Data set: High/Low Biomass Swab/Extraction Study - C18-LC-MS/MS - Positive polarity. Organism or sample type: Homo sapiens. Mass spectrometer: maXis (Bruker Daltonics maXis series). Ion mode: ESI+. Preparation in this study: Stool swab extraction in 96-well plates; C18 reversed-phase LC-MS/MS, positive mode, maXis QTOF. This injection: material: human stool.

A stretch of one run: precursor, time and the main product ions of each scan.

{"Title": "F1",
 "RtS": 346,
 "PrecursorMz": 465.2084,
 "peak_mz": [161.0454, 207.1113, 217.1266, 227.0548, 297.0952, 301.6808, 323.1420, 337.1054, 344.2995, 365.1452, 366.1531, 367.1429, 384.1950, 419.1733, 421.1763, 438.2268, 441.1546, 442.1876],
 "height": [49, 54, 48, 54, 58, 48, 47, 49, 56, 69, 51, 56, 48, 100, 52, 56, 47, 60]}

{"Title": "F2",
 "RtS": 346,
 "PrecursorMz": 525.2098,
 "peak_mz": [179.0130, 189.0141, 233.1862, 246.2866, 258.2875, 261.1067, 281.1003, 305.0994, 337.1038, 349.1566, 371.3160, 419.1820, 425.1653, 460.2069, 471.3523, 472.3283, 521.0725, 525.2082],
 "height": [16, 19, 17, 18, 19, 45, 18, 38, 25, 19, 17, 20, 16, 22, 16, 16, 17, 100]}

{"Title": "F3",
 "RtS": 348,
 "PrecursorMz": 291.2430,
 "peak_mz": [87.0529, 93.0698, 95.0886, 109.1001, 126.0446, 135.1199, 147.1223, 149.1364, 169.0990, 197.0448, 208.0537, 219.1644, 231.2174, 232.1400, 269.1238, 282.0511, 286.0789, 291.2414],
 "height": [54, 56, 61, 66, 48, 43, 48, 51, 59, 44, 46, 43, 45, 47, 47, 47, 54, 100]}

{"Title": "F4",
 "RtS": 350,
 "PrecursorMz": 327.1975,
 "peak_mz": [85.0976, 113.0455, 123.1220, 151.1136, 160.9899, 163.0756, 183.1410, 185.0617, 199.0509, 213.0967, 267.1666, 267.1905, 267.2711, 274.2688, 297.1602, 307.2243, 308.2200, 311.2345],
 "height": [35, 36, 35, 30, 31, 100, 28, 36, 35, 29, 26, 28, 37, 35, 30, 59, 27, 34]}

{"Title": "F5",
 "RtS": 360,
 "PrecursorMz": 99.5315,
 "peak_mz": [88.0236, 89.0246, 90.9351, 97.0308],
 "height": [100, 77, 69, 74]}

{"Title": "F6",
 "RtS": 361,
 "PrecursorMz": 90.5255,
 "peak_mz": [77.3901, 79.0189, 88.0224, 88.0666, 90.5221],
 "height": [14, 39, 100, 11, 27]}

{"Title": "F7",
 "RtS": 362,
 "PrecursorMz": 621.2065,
 "peak_mz": [163.0825, 198.1371, 223.0813, 241.1060, 307.1087, 333.2099, 337.1054, 338.1061, 343.2113, 359.2246, 367.1281, 379.1834, 384.2682, 437.1818, 449.7208, 501.2402, 577.2084, 579.3216],
 "height": [8, 9, 9, 7, 9, 7, 100, 14, 9, 8, 8, 8, 7, 8, 7, 9, 8, 7]}

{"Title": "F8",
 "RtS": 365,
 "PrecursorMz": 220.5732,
 "peak_mz": [83.9114, 93.0134, 105.0340, 117.9251, 126.0556, 145.0196, 160.9894, 173.1011, 175.2027, 179.0004, 181.0963, 186.0934, 191.0541, 197.0117, 199.9521, 200.0602, 209.0645, 215.0250],
 "height": [17, 14, 100, 17, 13, 15, 28, 12, 13, 18, 15, 16, 19, 36, 12, 14, 63, 23]}

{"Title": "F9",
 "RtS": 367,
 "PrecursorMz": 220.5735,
 "peak_mz": [105.0342, 106.0400, 107.0394, 122.0564, 136.0943, 139.9577, 150.9816, 156.0734, 159.0858, 160.9912, 175.1001, 188.1223, 197.0125, 197.0423, 209.0631, 210.9976, 215.0207, 216.0292],
 "height": [100, 20, 17, 17, 20, 31, 17, 23, 30, 42, 19, 17, 28, 22, 50, 21, 17, 29]}

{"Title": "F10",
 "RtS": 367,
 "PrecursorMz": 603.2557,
 "peak_mz": [170.0930, 178.1732, 243.1730, 259.1171, 261.1088, 262.1126, 263.1160, 311.2833, 329.2533, 365.1354, 365.2226, 366.1349, 411.1552, 411.1835, 551.2506, 581.2717, 585.3196, 587.2500],
 "height": [21, 23, 24, 20, 90, 44, 18, 17, 24, 100, 17, 44, 18, 18, 25, 19, 20, 19]}

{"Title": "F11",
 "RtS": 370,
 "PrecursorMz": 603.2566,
 "peak_mz": [144.0993, 173.0959, 233.1875, 239.1407, 258.2792, 259.1434, 261.1098, 262.1126, 303.0219, 309.1902, 320.9652, 365.1364, 365.1802, 366.1380, 369.2191, 431.3199, 584.8049, 601.2711],
 "height": [15, 9, 11, 10, 11, 10, 82, 11, 10, 12, 10, 100, 10, 44, 10, 11, 10, 12]}

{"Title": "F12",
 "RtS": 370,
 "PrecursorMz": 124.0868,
 "peak_mz": [84.0462, 88.0704, 102.0189, 124.0855],
 "height": [10, 3, 9, 100]}

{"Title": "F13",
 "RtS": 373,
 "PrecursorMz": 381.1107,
 "peak_mz": [106.0381, 123.1221, 150.1426, 185.0214, 185.1323, 207.1401, 212.2155, 213.0273, 255.1516, 293.1778, 313.1950, 317.1836, 321.1725, 322.3423, 341.2079, 345.2375, 379.2505, 381.1128],
 "height": [23, 28, 30, 29, 25, 20, 23, 18, 25, 16, 16, 18, 22, 17, 23, 17, 20, 100]}

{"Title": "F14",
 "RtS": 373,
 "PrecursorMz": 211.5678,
 "peak_mz": [105.0331, 106.0366, 145.0654, 149.0566, 150.0733, 155.0570, 160.9902, 163.0819, 173.0491, 179.0048, 179.0690, 191.0710, 193.0135, 197.0103, 200.0566, 204.0413, 209.0672, 209.1163],
 "height": [100, 17, 10, 10, 10, 10, 55, 10, 10, 35, 11, 10, 14, 20, 15, 9, 19, 12]}

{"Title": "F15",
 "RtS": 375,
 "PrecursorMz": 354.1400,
 "peak_mz": [89.0623, 105.0334, 131.0897, 135.0898, 135.1129, 163.0762, 164.0820, 205.0308, 209.0674, 227.1313, 262.1443, 264.0922, 265.0818, 293.1175, 295.1316, 296.0887, 331.0094, 354.1380],
 "height": [12, 75, 17, 14, 14, 88, 17, 13, 16, 14, 13, 12, 13, 39, 14, 13, 14, 100]}

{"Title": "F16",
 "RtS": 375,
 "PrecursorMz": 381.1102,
 "peak_mz": [133.0868, 135.1129, 163.0856, 193.1654, 237.1132, 267.1868, 271.1598, 295.3331, 316.0055, 322.3137, 341.2144, 355.2274, 357.2162, 363.7087, 364.3649, 379.1497, 379.4168, 381.1120],
 "height": [48, 43, 39, 40, 42, 41, 46, 38, 76, 56, 46, 41, 46, 45, 46, 59, 38, 100]}

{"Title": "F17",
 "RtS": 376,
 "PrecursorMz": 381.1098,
 "peak_mz": [99.0823, 106.0399, 177.1132, 211.0726, 301.2904, 310.3019, 315.1962, 316.8821, 322.3202, 341.2183, 349.1711, 353.3557, 354.2682, 358.8935, 363.3101, 365.2719, 379.1646, 381.1087],
 "height": [11, 12, 12, 16, 11, 12, 11, 11, 9, 13, 11, 16, 11, 5, 10, 17, 11, 100]}

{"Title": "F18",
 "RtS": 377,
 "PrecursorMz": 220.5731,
 "peak_mz": [105.0335, 106.0399, 119.0961, 150.9802, 160.9905, 161.9970, 163.0759, 179.0024, 179.0402, 197.0120, 197.1367, 209.0650, 210.0641, 212.0646, 215.0233, 218.0699, 219.0188, 219.0688],
 "height": [100, 18, 8, 6, 51, 11, 15, 43, 8, 40, 7, 91, 16, 7, 20, 32, 6, 6]}

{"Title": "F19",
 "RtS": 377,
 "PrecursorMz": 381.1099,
 "peak_mz": [85.1031, 89.0603, 105.0338, 109.0958, 123.1219, 125.0620, 160.9948, 163.1056, 191.0927, 193.1264, 291.1620, 304.2968, 310.3178, 315.2279, 326.1257, 365.2719, 365.3214, 381.1087],
 "height": [14, 21, 21, 20, 15, 26, 16, 18, 19, 19, 14, 17, 17, 17, 20, 14, 18, 100]}

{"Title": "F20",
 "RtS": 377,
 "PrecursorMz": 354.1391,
 "peak_mz": [99.0744, 103.0577, 105.0337, 106.0349, 113.0772, 122.8926, 125.1376, 163.0760, 164.0803, 186.1667, 267.0422, 293.1215, 295.2780, 303.0672, 303.1119, 311.3219, 326.0970, 354.1410],
 "height": [11, 12, 71, 10, 9, 10, 11, 100, 18, 11, 10, 31, 11, 15, 9, 11, 9, 41]}

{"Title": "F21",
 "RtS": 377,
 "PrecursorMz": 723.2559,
 "peak_mz": [97.0328, 105.0391, 299.1133, 342.1738, 359.0480, 381.1109, 382.1134, 383.1113, 384.1071, 399.1261, 427.1124, 514.2234, 551.7175, 554.2000, 601.2322, 675.2800, 708.2831, 721.4853],
 "height": [4, 3, 5, 4, 4, 100, 34, 13, 6, 4, 9, 4, 4, 4, 4, 4, 4, 4]}

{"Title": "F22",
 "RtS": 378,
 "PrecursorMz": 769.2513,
 "peak_mz": [163.0787, 169.1065, 243.0955, 305.0714, 323.0861, 381.0964, 382.0892, 399.1125, 423.1012, 427.1076, 427.1562, 427.2318, 428.1129, 429.1140, 445.1200, 446.1172, 447.1330, 754.5080],
 "height": [5, 5, 5, 10, 5, 7, 5, 9, 5, 100, 8, 5, 19, 7, 16, 8, 5, 5]}

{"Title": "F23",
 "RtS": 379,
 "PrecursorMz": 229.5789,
 "peak_mz": [105.0317, 105.0655, 107.0825, 160.9919, 163.0815, 164.0846, 176.0933, 178.9995, 188.1277, 191.0541, 209.0764, 212.1658, 215.0221, 216.9418, 218.0765, 219.1466, 221.0254, 227.0904],
 "height": [100, 26, 24, 24, 28, 33, 28, 31, 21, 30, 60, 18, 25, 15, 26, 38, 26, 28]}

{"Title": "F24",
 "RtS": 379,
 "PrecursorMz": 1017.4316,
 "peak_mz": [277.0734, 357.0320, 365.1404, 375.0422, 376.0402, 420.2105, 479.0677, 497.0732, 553.2393, 582.6863, 659.4539, 675.2876, 676.2905, 678.2834, 679.2713, 679.3430, 693.3056, 1017.4249],
 "height": [8, 16, 11, 11, 8, 7, 14, 15, 13, 7, 9, 100, 39, 9, 7, 11, 7, 18]}

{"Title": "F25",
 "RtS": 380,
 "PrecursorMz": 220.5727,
 "peak_mz": [104.8741, 105.0342, 106.0370, 160.9917, 163.0763, 164.0758, 179.0023, 182.0581, 197.0126, 198.0141, 200.0544, 202.1058, 209.0641, 209.1129, 212.1600, 215.0260, 216.0262, 218.0687],
 "height": [4, 100, 22, 26, 21, 5, 25, 5, 22, 7, 8, 4, 83, 6, 4, 13, 5, 16]}

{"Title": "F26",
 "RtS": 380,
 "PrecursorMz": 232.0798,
 "peak_mz": [98.8983, 105.0338, 106.0399, 160.9921, 161.9953, 163.0742, 172.0986, 179.0017, 191.0610, 197.0125, 200.0582, 209.0651, 210.0657, 212.0703, 215.0226, 218.0709, 219.1407, 221.0661],
 "height": [4, 75, 6, 45, 9, 9, 15, 20, 7, 26, 9, 100, 8, 4, 14, 20, 4, 8]}

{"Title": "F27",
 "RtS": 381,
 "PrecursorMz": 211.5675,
 "peak_mz": [105.0349, 125.9731, 149.0593, 160.9908, 163.0756, 165.9952, 168.0972, 170.1010, 179.0008, 181.0322, 193.1236, 195.1237, 195.1709, 197.0145, 199.0648, 200.0602, 205.0533, 209.0613],
 "height": [100, 8, 11, 22, 8, 8, 11, 9, 16, 9, 9, 10, 9, 9, 10, 12, 8, 16]}

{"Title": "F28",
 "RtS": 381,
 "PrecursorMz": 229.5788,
 "peak_mz": [81.9812, 83.0830, 97.0994, 105.0339, 117.0718, 160.9899, 163.0752, 172.0951, 178.1148, 179.0036, 193.1236, 197.0085, 209.0705, 209.1044, 211.1305, 213.1053, 218.0626, 220.0217],
 "height": [41, 30, 33, 80, 45, 54, 34, 39, 58, 32, 39, 48, 100, 52, 38, 34, 51, 31]}

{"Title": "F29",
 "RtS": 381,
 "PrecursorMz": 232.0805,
 "peak_mz": [105.0340, 106.0334, 160.9915, 163.0117, 163.0753, 165.0079, 178.0644, 179.0028, 180.0038, 197.0102, 200.0612, 209.0647, 210.0707, 215.0230, 218.0690, 219.0849, 221.0744, 230.0845],
 "height": [63, 10, 43, 5, 15, 5, 5, 32, 5, 31, 12, 100, 11, 25, 25, 5, 12, 6]}

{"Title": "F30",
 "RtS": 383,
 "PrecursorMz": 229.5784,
 "peak_mz": [93.0690, 97.1033, 105.0296, 106.0379, 115.0732, 160.9872, 164.0820, 172.0902, 194.0419, 197.0138, 198.1317, 199.0619, 209.0628, 211.9921, 212.9920, 213.0703, 217.0795, 218.0795],
 "height": [39, 42, 100, 33, 37, 31, 38, 31, 35, 46, 39, 30, 92, 42, 31, 31, 35, 41]}

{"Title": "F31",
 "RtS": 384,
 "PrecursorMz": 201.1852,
 "peak_mz": [82.8855, 83.0829, 89.0583, 90.0650, 94.0652, 95.0803, 111.0820, 117.0955, 143.1034, 149.0504, 159.0957, 163.1487, 170.0930, 178.9941, 179.1112, 181.1647, 183.9677, 201.1887],
 "height": [42, 32, 36, 30, 24, 31, 32, 41, 39, 25, 38, 25, 79, 27, 25, 23, 33, 100]}

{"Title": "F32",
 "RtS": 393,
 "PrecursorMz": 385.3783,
 "peak_mz": [84.0426, 119.0875, 125.1355, 149.0651, 195.1404, 267.1930, 272.9992, 298.9794, 322.1348, 324.3258, 325.3288, 338.3505, 344.2226, 345.0191, 353.2363, 374.1563, 383.2484, 385.3771],
 "height": [7, 8, 9, 7, 8, 7, 8, 7, 8, 100, 38, 7, 8, 8, 11, 9, 8, 34]}

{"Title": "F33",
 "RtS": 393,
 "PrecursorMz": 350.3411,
 "peak_mz": [85.1068, 128.1200, 134.0909, 154.1223, 177.1503, 191.1752, 229.0453, 236.2442, 285.1749, 293.2318, 311.1782, 319.2331, 320.1752, 331.1899, 332.2183, 333.3535, 339.6850, 350.3422],
 "height": [17, 11, 18, 15, 17, 12, 20, 14, 13, 13, 11, 13, 12, 16, 11, 13, 14, 100]}

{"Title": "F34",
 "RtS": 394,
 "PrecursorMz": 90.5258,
 "peak_mz": [79.0166, 82.0262, 88.0242],
 "height": [61, 25, 100]}

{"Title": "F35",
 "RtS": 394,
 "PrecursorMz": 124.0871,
 "peak_mz": [100.0366, 124.0873],
 "height": [15, 100]}

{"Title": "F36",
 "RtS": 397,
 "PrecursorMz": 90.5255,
 "peak_mz": [79.0183, 79.4519, 79.5174, 84.1921, 88.0214, 90.5279],
 "height": [57, 7, 47, 59, 100, 47]}

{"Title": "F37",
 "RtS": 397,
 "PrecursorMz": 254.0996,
 "peak_mz": [87.0453, 105.0289, 172.0962, 175.0027, 188.8647, 194.0804, 196.0551, 197.9974, 209.0727, 211.1275, 213.1139, 218.1940, 219.1172, 225.2188, 229.9999, 238.1763, 239.1007, 254.0989],
 "height": [19, 14, 62, 14, 18, 36, 17, 17, 16, 14, 16, 14, 14, 16, 17, 17, 14, 100]}

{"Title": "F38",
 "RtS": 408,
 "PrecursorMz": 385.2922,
 "peak_mz": [86.0613, 87.0422, 89.0603, 101.0592, 105.0309, 107.0684, 148.9889, 168.1022, 189.0471, 205.0987, 223.0399, 260.0523, 303.2987, 321.1219, 340.2639, 362.7266, 366.3061, 385.2919],
 "height": [5, 5, 5, 5, 11, 5, 4, 5, 5, 5, 4, 4, 5, 9, 5, 5, 4, 100]}

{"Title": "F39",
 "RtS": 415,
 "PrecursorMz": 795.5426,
 "peak_mz": [89.0546, 97.1150, 133.0842, 187.1499, 207.1481, 211.1505, 269.1005, 299.0753, 331.1751, 427.2101, 447.7375, 455.6942, 635.3450, 647.0145, 761.4866, 791.6021, 792.5991, 795.5424],
 "height": [3, 3, 3, 3, 3, 3, 3, 3, 3, 6, 3, 3, 3, 3, 3, 4, 3, 100]}

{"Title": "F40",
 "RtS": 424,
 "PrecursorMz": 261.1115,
 "peak_mz": [101.0593, 128.0614, 138.9106, 144.1185, 179.0102, 184.0976, 191.1092, 193.1126, 230.1237, 240.1196, 244.2439],
 "height": [66, 28, 8, 52, 100, 55, 62, 54, 75, 62, 65]}

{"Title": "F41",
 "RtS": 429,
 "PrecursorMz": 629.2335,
 "peak_mz": [143.1269, 187.1434, 189.0255, 261.1082, 262.1119, 287.0933, 327.7498, 334.0971, 337.0990, 409.1197, 410.1287, 506.5013, 507.2031, 508.1965, 546.6330, 552.3328, 622.9167, 629.2334],
 "height": [6, 5, 7, 19, 10, 6, 5, 6, 20, 18, 6, 5, 5, 8, 7, 5, 5, 100]}

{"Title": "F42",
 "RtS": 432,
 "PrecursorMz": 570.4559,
 "peak_mz": [89.0584, 149.0592, 177.1064, 255.1098, 256.2638, 265.0004, 327.2217, 333.1842, 337.1054, 503.3440, 513.3762, 553.4425, 554.4337, 560.3785, 567.8877, 568.8739, 568.9087, 570.4601],
 "height": [45, 31, 59, 40, 35, 31, 31, 35, 100, 32, 30, 58, 29, 54, 39, 34, 41, 82]}

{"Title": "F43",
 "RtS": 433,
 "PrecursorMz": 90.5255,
 "peak_mz": [88.0222],
 "height": [100]}

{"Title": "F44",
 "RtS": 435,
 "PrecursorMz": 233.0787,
 "peak_mz": [105.0350, 130.0694, 152.9816, 172.0986, 175.0974, 179.0048, 186.0446, 188.0923, 190.1127, 190.9690, 191.0871, 193.9644, 207.0538, 233.0795],
 "height": [20, 19, 15, 100, 13, 22, 12, 32, 26, 18, 23, 16, 18, 79]}

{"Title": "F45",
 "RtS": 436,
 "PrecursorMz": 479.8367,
 "peak_mz": [89.0584, 97.0974, 121.1071, 133.0878, 177.1099, 186.1151, 187.1472, 221.1325, 225.0546, 254.1414, 283.1835, 312.0764, 337.1094, 350.2693, 365.1340, 366.1447, 373.7223, 471.3283],
 "height": [42, 42, 42, 47, 86, 41, 42, 41, 41, 47, 42, 44, 49, 42, 100, 44, 73, 58]}

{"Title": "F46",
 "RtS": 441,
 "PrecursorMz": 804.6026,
 "peak_mz": [160.0502, 177.1166, 184.0784, 198.2297, 210.1147, 239.0823, 261.1115, 285.2788, 423.2157, 449.3925, 486.1859, 589.4200, 721.2473, 738.4726, 771.0412, 787.5933, 801.4374, 804.6042],
 "height": [26, 43, 21, 27, 21, 23, 23, 21, 21, 21, 23, 24, 28, 23, 25, 26, 21, 100]}

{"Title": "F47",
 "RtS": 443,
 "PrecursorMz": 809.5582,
 "peak_mz": [133.0856, 164.9182, 177.1182, 181.1255, 184.0756, 195.1344, 207.1479, 220.9630, 278.9104, 337.1121, 365.1236, 365.1474, 495.3280, 614.9092, 683.3401, 805.6050, 807.6244, 809.5561],
 "height": [4, 3, 5, 4, 4, 4, 3, 3, 3, 4, 5, 4, 4, 4, 4, 4, 6, 100]}

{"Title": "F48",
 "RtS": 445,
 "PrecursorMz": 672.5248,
 "peak_mz": [117.0931, 133.0842, 151.1085, 163.0699, 177.1140, 195.1262, 197.2273, 238.1855, 266.1829, 337.1008, 355.2628, 365.1324, 505.4199, 590.4336, 628.3083, 655.4949, 656.5201, 672.5225],
 "height": [13, 16, 12, 13, 17, 14, 21, 13, 14, 21, 14, 19, 13, 13, 12, 17, 17, 100]}

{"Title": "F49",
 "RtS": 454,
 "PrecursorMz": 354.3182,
 "peak_mz": [86.1001, 99.0586, 103.0557, 125.1354, 127.0958, 130.1102, 131.0861, 143.0939, 151.1526, 245.0773, 295.2782, 308.8398, 313.2929, 314.3038, 329.3507, 331.3071, 332.3062, 354.3159],
 "height": [31, 22, 28, 24, 23, 26, 22, 28, 26, 29, 27, 25, 68, 22, 27, 91, 29, 100]}

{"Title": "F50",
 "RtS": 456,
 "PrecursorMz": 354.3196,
 "peak_mz": [99.0624, 103.0617, 113.0762, 117.0732, 155.1308, 184.1402, 251.2784, 253.2394, 254.0944, 295.2885, 313.2965, 315.1852, 324.2001, 331.3003, 332.3073, 333.2972, 337.3397, 354.3156],
 "height": [17, 19, 16, 15, 15, 17, 18, 15, 26, 18, 20, 16, 22, 100, 67, 16, 26, 58]}

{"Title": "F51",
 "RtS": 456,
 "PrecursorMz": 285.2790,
 "peak_mz": [95.0877, 121.1005, 135.1194, 140.0351, 199.1684, 210.1261, 225.2186, 233.0370, 239.1590, 243.1262, 243.2192, 243.8677, 249.2592, 252.1017, 261.2467, 267.2186, 283.2572, 285.2755],
 "height": [76, 64, 76, 69, 70, 77, 100, 69, 65, 60, 63, 46, 42, 65, 57, 46, 55, 90]}

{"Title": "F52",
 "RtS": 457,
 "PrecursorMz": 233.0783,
 "peak_mz": [87.0434, 105.0370, 107.0393, 112.0730, 131.9787, 137.0864, 146.0750, 150.1057, 172.0974, 172.1423, 174.1017, 185.0047, 192.1081, 197.0445, 214.1018, 219.0730, 226.9436, 233.0812],
 "height": [34, 30, 26, 22, 31, 18, 19, 29, 81, 43, 29, 34, 22, 9, 32, 30, 21, 100]}

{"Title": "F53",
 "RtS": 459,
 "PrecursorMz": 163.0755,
 "peak_mz": [105.0346, 106.0337, 114.0686, 117.0114, 121.0699, 126.0510, 163.0788],
 "height": [100, 43, 15, 15, 46, 65, 97]}

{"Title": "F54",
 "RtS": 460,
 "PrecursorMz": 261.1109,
 "peak_mz": [136.0663, 143.9918, 177.0469, 177.0972, 177.1395, 183.0896, 184.0944, 192.9383, 203.0990, 217.1467, 218.1498, 225.2216, 229.1472, 238.0748, 247.7923, 259.1200, 259.1872, 261.1142],
 "height": [7, 12, 7, 10, 10, 8, 8, 5, 7, 11, 11, 9, 9, 8, 4, 6, 6, 100]}

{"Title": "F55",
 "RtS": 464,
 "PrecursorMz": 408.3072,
 "peak_mz": [81.0196, 94.0248, 136.0750, 150.0959, 178.1165, 194.0585, 221.1743, 222.1737, 236.1645, 250.1784, 250.2238, 259.1521, 266.1711, 362.3052, 365.1311, 406.3261, 406.3421, 406.3482],
 "height": [19, 24, 40, 19, 32, 22, 87, 43, 20, 100, 21, 19, 52, 34, 28, 22, 21, 19]}

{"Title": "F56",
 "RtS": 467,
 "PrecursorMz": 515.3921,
 "peak_mz": [108.8446, 109.0999, 178.1173, 183.1353, 239.1374, 239.2394, 245.1828, 257.2467, 282.1340, 291.2397, 309.2762, 345.2402, 431.1749, 495.4242, 498.5510, 505.2723, 513.3563, 515.3915],
 "height": [4, 3, 4, 3, 4, 18, 4, 17, 4, 3, 3, 3, 5, 3, 3, 3, 4, 100]}

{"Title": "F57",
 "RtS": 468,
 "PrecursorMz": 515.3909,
 "peak_mz": [81.0727, 87.0453, 95.0841, 117.0695, 123.1201, 139.0839, 155.1061, 191.1090, 239.2372, 257.2499, 258.2467, 275.2546, 292.2450, 449.2195, 472.2109, 499.9905, 513.3686, 515.3895],
 "height": [8, 9, 8, 8, 8, 7, 7, 8, 24, 41, 8, 10, 6, 8, 7, 8, 7, 100]}

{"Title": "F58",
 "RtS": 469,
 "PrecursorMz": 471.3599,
 "peak_mz": [85.1021, 94.0787, 95.0861, 125.1353, 146.1038, 169.0858, 172.1058, 187.0956, 189.0860, 205.1926, 207.1653, 232.0033, 254.0977, 312.2274, 326.2656, 393.3399, 409.3710, 469.3773],
 "height": [49, 46, 51, 47, 72, 53, 52, 47, 52, 59, 49, 46, 48, 50, 53, 49, 50, 100]}

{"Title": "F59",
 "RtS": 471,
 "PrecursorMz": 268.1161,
 "peak_mz": [81.0674, 87.0416, 95.0880, 97.0993, 101.0599, 107.1031, 129.0600, 157.1083, 172.0962, 185.1264, 186.1119, 200.1320, 208.0933, 208.1394, 211.1101, 238.1578, 249.1494, 268.1153],
 "height": [33, 20, 27, 18, 23, 24, 25, 18, 49, 21, 30, 28, 19, 23, 26, 35, 25, 100]}

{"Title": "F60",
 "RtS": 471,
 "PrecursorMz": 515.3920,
 "peak_mz": [87.0453, 124.1210, 133.0884, 137.0049, 144.0778, 227.1263, 257.2451, 269.0222, 313.2767, 365.1464, 366.7590, 395.2328, 395.7212, 475.3571, 481.3448, 505.8447, 507.3417, 515.3903],
 "height": [8, 6, 6, 5, 6, 5, 7, 6, 8, 6, 5, 5, 5, 6, 7, 5, 8, 100]}
